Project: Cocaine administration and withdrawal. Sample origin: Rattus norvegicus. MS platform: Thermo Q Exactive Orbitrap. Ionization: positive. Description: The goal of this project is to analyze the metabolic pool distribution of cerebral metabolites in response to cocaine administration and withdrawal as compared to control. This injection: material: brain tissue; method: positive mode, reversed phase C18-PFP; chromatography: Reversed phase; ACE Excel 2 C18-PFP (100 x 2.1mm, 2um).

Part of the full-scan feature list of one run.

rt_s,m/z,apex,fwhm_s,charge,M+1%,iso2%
31,154.5,8.4e4,3,-,-,-
31,129.2,4.7e4,5,-,-,-
32,308.2,5.1e4,4,-,-,-
33,262.9,4.8e4,2,-,-,-
33,470.6,3.9e4,3,-,-,-
33,306.5,7.4e4,2,-,-,-
33,414.4,6.2e4,3,-,-,-
33,399.9,6.1e4,5,-,-,-
33,261.0,4.8e4,7,-,-,-
33,515.1,4.7e4,5,-,-,-
33,250.0,4.6e4,3,-,-,-
33,488.1,4.2e4,3,-,-,-
33,671.8,3.8e4,3,-,-,-
33,538.9,3.8e4,3,-,-,-
33,276.8,3.6e4,3,-,-,-
33,346.7,3.3e4,4,-,-,-
33,416.7,6.3e4,3,-,-,-
33,161.1,5.8e4,6,-,-,-
33,514.1,4.8e4,3,-,-,-
33,516.5,4.7e4,2,-,-,-
33,332.7,4.7e4,2,-,-,-
33,318.4,4.4e4,3,-,-,-
33,559.0,4.3e4,5,-,-,-
33,437.4,4.0e4,3,-,-,-
33,460.8,3.9e4,3,-,-,-
33,472.2,3.8e4,2,-,-,-
33,602.1,3.6e4,2,-,-,-
33,529.1,3.5e4,4,-,-,-
33,246.2,3.4e4,3,-,-,-
33,428.1,3.2e4,5,-,-,-
33,459.8,3.2e4,5,-,-,-
34,194.8,9.8e4,3,-,-,-
34,248.0,9.5e4,3,-,-,-
34,402.4,6.7e4,3,-,-,-
34,401.5,6.1e4,3,-,-,-
34,205.0,6.0e4,3,-,-,-
34,86.3,5.2e4,3,-,-,-
34,403.5,5.0e4,2,-,-,-
34,423.3,4.3e4,2,-,-,-
34,286.7,4.0e4,4,-,-,-
